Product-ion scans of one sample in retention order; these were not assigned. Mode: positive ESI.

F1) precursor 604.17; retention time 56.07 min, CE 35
604.09;80
592.97;174
586.32;461
574.28;89
568.24;368
529.24;140
519.22;111
474.46;315
429.26;138
393.37;275
392.70;506
363.06;1000
346.88;123
309.37;99
299.09;120
231.17;94
207.00;85
176.92;109

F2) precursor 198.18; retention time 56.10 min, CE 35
180.07;484
152.06;241
128.04;338
124.96;238
120.98;430
114.03;352
111.01;457
108.94;224
106.95;569
99.93;304
96.91;1000
94.94;564
92.98;483
85.82;294
82.86;942
80.86;650
71.93;233
68.82;423

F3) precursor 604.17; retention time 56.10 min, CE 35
587.33;134
586.19;132
585.36;125
582.68;90
571.38;132
560.85;39
524.36;100
505.62;135
500.08;39
488.22;43
474.47;171
462.94;39
457.24;72
456.46;74
393.02;561
385.36;54
363.07;1000
356.02;45

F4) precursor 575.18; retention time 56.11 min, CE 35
568.34;166
559.47;79
558.14;1000
556.47;84
546.36;163
531.00;121
526.16;305
443.70;107
427.99;178
427.11;98
423.68;75
401.43;124
327.41;97
258.39;101
253.09;74
249.18;92
207.10;97
194.12;86

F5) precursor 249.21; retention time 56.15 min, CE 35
232.15;15
230.92;189
220.85;68
207.01;15
203.04;31
193.01;31
191.02;22
188.93;20
178.88;14
174.99;74
173.00;1000
172.33;58
161.10;13
157.06;14
132.93;13
116.92;141
114.91;303
100.92;46

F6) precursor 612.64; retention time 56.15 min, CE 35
595.35;478
594.10;712
576.61;841
567.44;337
553.32;478
460.44;422
422.98;330
362.99;398
358.23;391
351.66;330
340.94;330
312.03;1000
311.17;431
288.90;534
271.10;415
265.21;298
260.22;344
257.18;418

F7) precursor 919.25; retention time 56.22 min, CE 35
287.06;1000

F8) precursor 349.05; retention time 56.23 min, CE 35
340.35;23
331.05;199
313.05;281
302.94;43
295.10;27
291.21;33
287.07;81
285.06;189
269.07;73
259.07;58
209.04;50
194.96;24
190.86;25
168.89;915
162.90;1000
144.92;51
140.84;92
122.91;78

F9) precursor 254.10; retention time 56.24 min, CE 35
253.93;11
245.21;12
236.95;12
235.95;1000
226.11;13
218.08;220
210.99;17
210.07;33
207.95;17
206.03;592
192.12;15
188.05;30
176.06;42
172.06;15
162.08;11
146.01;37
127.92;10

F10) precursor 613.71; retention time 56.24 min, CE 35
595.36;1000
594.41;222
582.42;207
581.14;398
570.62;255
569.73;329
563.95;196
556.30;194
539.10;242
533.18;186
484.28;220
467.22;287
449.38;149
448.26;185
435.28;158
317.02;256
243.18;225
190.67;201

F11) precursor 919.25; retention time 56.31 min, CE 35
848.33;11
625.07;13
287.02;1000

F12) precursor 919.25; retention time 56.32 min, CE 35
625.11;14
581.81;11
288.05;257
287.03;1000
259.06;17

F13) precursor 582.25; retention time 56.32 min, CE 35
564.22;1000
546.35;404
507.19;228
489.18;97
471.38;79
453.17;253
435.21;278
417.14;296
396.12;101
379.24;123
354.33;85
314.25;109
313.11;84
309.14;118
307.02;83
291.11;121
288.08;484
287.11;313

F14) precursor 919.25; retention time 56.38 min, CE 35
287.02;1000

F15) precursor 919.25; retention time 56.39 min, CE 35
875.13;10
626.07;11
581.27;29
463.03;13
288.05;279
287.03;1000

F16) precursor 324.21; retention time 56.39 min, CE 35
310.11;18
306.21;13
268.14;1000
212.07;26

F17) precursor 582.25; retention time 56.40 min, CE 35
565.13;316
564.26;1000
546.16;292
507.21;326
489.23;201
453.15;518
443.22;146
436.20;161
435.26;549
426.26;142
417.22;481
332.13;155
314.12;146
307.15;212
289.13;166
288.07;569
286.99;381
205.07;141

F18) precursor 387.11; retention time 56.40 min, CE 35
371.10;28
370.04;1000
356.07;25
352.09;42
344.13;62
343.16;40
342.03;40
338.24;14
326.29;24
309.97;14
278.41;17
264.06;222
263.06;84
219.99;59
219.07;36
208.95;17
193.97;59
192.97;54

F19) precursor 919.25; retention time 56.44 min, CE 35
862.52;10
288.12;230
287.03;1000

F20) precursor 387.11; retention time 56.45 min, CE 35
379.99;19
371.04;38
370.03;1000
358.27;14
356.04;21
352.12;35
351.29;15
344.20;49
343.25;19
342.16;33
326.08;41
325.16;22
264.04;178
263.08;85
220.05;60
219.06;51
193.99;34
192.92;47

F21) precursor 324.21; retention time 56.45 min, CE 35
310.05;13
306.02;12
268.10;1000
211.99;38

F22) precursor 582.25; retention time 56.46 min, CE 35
565.34;161
564.19;1000
546.32;246
507.20;260
489.11;121
471.17;107
453.26;616
435.32;537
426.25;108
417.33;292
354.35;97
331.99;92
314.21;128
307.10;116
288.13;509
287.13;403
278.02;133
256.20;93

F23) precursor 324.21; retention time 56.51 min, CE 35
310.14;12
306.13;14
268.12;1000
212.09;31

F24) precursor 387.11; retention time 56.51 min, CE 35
370.91;38
369.96;1000
360.12;22
352.17;24
344.16;75
343.01;19
342.15;48
339.25;12
326.16;24
325.23;14
310.08;13
263.92;207
262.93;122
220.04;72
218.92;29
202.14;13
193.91;50
193.02;64

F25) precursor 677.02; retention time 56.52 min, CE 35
676.98;291
659.34;473
658.35;925
641.44;205
640.66;629
633.38;455
630.84;436
629.22;160
620.37;1000
576.22;158
571.51;245
529.34;516
508.15;158
492.08;701
482.37;183
418.10;443
414.35;361
301.21;253

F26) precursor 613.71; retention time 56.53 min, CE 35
604.60;336
596.40;519
595.75;655
595.01;776
581.23;293
577.22;326
576.49;321
553.99;336
542.63;347
541.21;412
539.37;360
467.03;1000
449.44;294
435.42;959
367.40;385
355.00;348
277.96;382
261.17;241

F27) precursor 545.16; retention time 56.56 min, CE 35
535.64;20
528.16;17
527.07;1000
525.66;17
513.10;24
501.11;34
500.21;29
473.22;16
448.91;20
416.41;22
405.06;36
371.20;36
350.93;16
333.96;34
332.72;23
297.10;27
279.28;16
203.06;17

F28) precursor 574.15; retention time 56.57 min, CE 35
565.99;19
558.02;19
556.30;93
555.30;86
538.42;42
537.40;23
531.30;90
510.98;22
441.21;31
424.32;21
363.05;1000
361.38;17
303.34;23
301.23;37
299.09;66
265.02;20
195.07;37
176.97;49

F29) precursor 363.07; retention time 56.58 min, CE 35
345.09;120
344.37;35
327.15;248
319.05;24
316.95;46
308.99;47
300.91;87
299.09;305
283.15;39
273.07;78
233.01;20
201.16;22
193.96;23
176.93;1000
168.89;481
144.99;115
140.90;34
122.92;51

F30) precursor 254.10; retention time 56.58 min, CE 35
237.14;11
236.05;1000
226.15;31
218.08;196
212.98;11
210.05;14
207.92;32
206.02;568
194.09;17
189.91;15
188.02;30
176.08;33
172.09;11
147.78;12
145.97;49
128.03;12
110.18;10

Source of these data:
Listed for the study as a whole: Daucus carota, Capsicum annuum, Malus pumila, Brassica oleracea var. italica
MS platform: LTQ-FT (Thermo Fisher Scientific)
Sample: organism: Daucus carota; isolate: KDRI2022_SE62_KP004; tissue: root
Dataset: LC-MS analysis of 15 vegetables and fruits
